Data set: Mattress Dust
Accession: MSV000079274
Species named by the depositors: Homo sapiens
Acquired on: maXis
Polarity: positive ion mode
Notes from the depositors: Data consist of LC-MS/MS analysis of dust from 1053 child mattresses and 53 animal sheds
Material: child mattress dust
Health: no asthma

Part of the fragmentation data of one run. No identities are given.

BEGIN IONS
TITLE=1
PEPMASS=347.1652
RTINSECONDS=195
289.160 36
290.169 6
347.166 100
END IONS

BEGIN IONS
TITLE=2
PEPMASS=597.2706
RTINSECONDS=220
539.263 30
540.267 6
597.269 100
END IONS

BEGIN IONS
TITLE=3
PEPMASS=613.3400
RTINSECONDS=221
303.050 5
613.339 100
END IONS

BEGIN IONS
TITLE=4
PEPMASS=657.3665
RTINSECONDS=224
657.366 100
END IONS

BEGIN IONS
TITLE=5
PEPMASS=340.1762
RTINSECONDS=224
233.069 100
END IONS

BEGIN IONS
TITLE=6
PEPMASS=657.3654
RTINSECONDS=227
657.367 100
END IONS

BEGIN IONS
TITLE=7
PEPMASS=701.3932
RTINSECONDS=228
701.392 100
END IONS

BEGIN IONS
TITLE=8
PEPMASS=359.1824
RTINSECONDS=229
133.086 19
145.019 22
174.070 16
189.041 18
207.052 21
216.121 26
227.102 16
233.069 38
251.083 17
277.092 36
337.162 30
337.664 18
359.181 100
END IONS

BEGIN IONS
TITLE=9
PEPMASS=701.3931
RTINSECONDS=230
701.291 6
701.391 100
END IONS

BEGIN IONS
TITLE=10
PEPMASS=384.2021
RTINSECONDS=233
133.080 7
359.670 11
384.202 100
END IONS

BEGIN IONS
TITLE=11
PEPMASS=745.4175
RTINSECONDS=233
745.418 100
END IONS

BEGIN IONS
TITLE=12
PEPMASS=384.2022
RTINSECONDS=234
189.039 16
209.052 28
227.060 27
245.068 16
381.704 14
384.199 100
END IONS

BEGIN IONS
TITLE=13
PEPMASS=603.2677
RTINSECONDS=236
209.046 5
227.058 58
245.067 57
246.069 6
255.054 5
263.078 32
264.079 6
415.161 100
416.167 24
524.751 5
END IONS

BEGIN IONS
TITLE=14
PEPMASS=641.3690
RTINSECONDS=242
639.352 4
641.370 100
END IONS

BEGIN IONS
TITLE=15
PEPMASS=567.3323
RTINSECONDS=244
564.280 3
565.287 3
565.320 10
567.333 100
END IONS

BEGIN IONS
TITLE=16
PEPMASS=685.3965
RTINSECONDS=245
682.331 5
683.361 3
685.399 100
END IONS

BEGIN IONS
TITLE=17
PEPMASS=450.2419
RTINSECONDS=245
133.087 5
177.108 4
189.045 4
221.135 5
265.161 5
425.712 4
448.236 4
450.242 100
END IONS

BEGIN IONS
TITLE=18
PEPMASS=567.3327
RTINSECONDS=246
565.328 5
567.334 100
END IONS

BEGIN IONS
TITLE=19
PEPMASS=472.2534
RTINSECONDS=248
133.080 4
177.108 5
469.245 6
469.751 8
470.246 7
470.745 3
472.254 100
END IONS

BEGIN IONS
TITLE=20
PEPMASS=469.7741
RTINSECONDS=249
177.113 100
240.108 74
END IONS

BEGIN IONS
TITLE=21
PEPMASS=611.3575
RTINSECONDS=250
609.340 5
611.359 100
END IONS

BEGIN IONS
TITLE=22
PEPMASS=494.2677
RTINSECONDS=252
133.088 4
196.085 3
249.116 3
305.151 2
491.257 5
491.755 5
492.257 3
494.268 100
END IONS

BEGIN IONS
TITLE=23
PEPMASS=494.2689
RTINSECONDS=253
133.084 5
177.112 5
491.767 6
492.264 8
494.270 100
END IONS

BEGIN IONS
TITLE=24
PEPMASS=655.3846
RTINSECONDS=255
652.846 4
653.834 4
655.384 100
END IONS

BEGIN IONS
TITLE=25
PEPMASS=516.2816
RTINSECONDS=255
133.085 2
287.145 2
491.759 2
513.267 5
513.776 4
516.282 100
END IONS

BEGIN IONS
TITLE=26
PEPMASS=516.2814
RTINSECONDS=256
144.072 4
233.073 3
513.769 8
516.282 100
END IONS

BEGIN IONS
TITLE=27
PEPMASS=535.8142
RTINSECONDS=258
133.083 85
144.074 100
177.111 54
221.134 79
513.257 63
END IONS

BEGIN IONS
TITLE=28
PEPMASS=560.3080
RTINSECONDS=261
133.085 5
177.113 3
557.301 4
557.810 6
560.307 100
END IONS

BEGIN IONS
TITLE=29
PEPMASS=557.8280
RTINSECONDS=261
133.085 44
144.076 100
166.087 38
177.110 66
188.102 39
END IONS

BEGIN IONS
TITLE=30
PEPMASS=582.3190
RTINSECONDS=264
133.082 3
144.077 5
177.111 3
188.097 2
221.140 3
579.316 2
579.806 3
580.310 3
582.321 100
END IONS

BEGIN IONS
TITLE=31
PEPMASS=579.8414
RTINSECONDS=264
177.109 100
END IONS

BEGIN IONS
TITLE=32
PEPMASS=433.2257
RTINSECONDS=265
133.086 4
175.054 4
189.042 6
213.123 11
251.079 4
259.131 4
261.128 5
277.095 4
279.093 4
281.149 3
303.161 4
303.668 4
305.154 6
325.178 3
331.166 4
349.182 7
350.187 4
393.207 15
419.228 4
433.225 100
END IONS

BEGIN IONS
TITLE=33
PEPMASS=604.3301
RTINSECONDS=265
133.085 3
144.077 3
601.831 5
602.319 2
604.331 100
END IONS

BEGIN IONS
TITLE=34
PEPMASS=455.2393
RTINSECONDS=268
133.088 5
189.038 4
213.122 11
259.140 5
281.153 5
303.165 10
305.160 6
325.173 8
350.179 4
375.201 5
393.206 7
429.211 5
437.234 8
455.240 100
END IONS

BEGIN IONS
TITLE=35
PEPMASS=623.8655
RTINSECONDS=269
133.085 100
144.077 83
END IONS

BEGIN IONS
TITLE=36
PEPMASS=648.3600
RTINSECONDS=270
133.087 10
166.091 6
177.109 8
645.351 5
645.848 7
648.359 100
END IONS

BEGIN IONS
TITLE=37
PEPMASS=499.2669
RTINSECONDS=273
133.085 10
177.112 7
259.137 8
499.266 100
END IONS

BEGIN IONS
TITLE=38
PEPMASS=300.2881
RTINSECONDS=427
104.069 16
300.286 100
END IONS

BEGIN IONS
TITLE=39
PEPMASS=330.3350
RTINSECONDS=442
268.298 11
330.335 100
END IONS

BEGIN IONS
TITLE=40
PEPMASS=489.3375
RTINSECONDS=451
365.142 7
366.149 5
367.133 4
383.154 15
384.167 6
401.163 15
419.173 17
420.174 5
437.190 8
438.191 5
487.235 4
489.337 100
END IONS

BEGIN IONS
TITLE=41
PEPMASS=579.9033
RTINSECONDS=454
133.086 5
304.680 6
348.706 6
366.243 6
467.770 10
577.384 11
579.902 100
END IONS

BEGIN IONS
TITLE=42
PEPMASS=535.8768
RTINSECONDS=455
282.308 6
304.674 8
410.267 5
533.355 9
534.364 6
535.877 100
END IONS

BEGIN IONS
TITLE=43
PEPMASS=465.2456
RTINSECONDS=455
365.146 9
366.142 4
383.152 9
385.287 100
386.291 19
387.300 5
401.161 5
402.171 4
419.173 14
438.190 3
463.279 3
END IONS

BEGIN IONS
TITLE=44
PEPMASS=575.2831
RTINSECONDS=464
455.333 10
456.342 6
575.283 100
END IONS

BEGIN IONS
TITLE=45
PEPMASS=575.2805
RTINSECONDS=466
133.083 5
455.329 12
495.328 5
496.330 5
575.280 100
END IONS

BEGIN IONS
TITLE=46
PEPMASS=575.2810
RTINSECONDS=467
144.075 5
177.112 6
188.102 5
455.334 14
575.279 100
END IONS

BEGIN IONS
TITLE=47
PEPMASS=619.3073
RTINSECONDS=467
133.085 2
144.076 3
451.236 2
499.357 6
500.359 2
619.307 100
END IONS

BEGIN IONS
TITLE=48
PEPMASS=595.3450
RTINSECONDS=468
144.075 3
291.237 3
407.200 4
495.393 3
496.389 3
517.369 100
518.370 24
593.344 4
595.343 16
END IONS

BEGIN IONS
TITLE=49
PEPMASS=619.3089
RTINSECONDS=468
177.107 1
239.088 1
499.360 12
500.359 3
539.354 2
619.308 100
END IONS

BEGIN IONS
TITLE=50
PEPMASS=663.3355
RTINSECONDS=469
133.083 1
144.073 1
543.385 4
544.384 1
561.387 1
563.394 1
661.394 1
663.335 100
END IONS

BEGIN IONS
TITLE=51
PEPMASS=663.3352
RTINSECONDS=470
543.388 6
544.393 2
661.083 1
661.404 1
663.337 100
END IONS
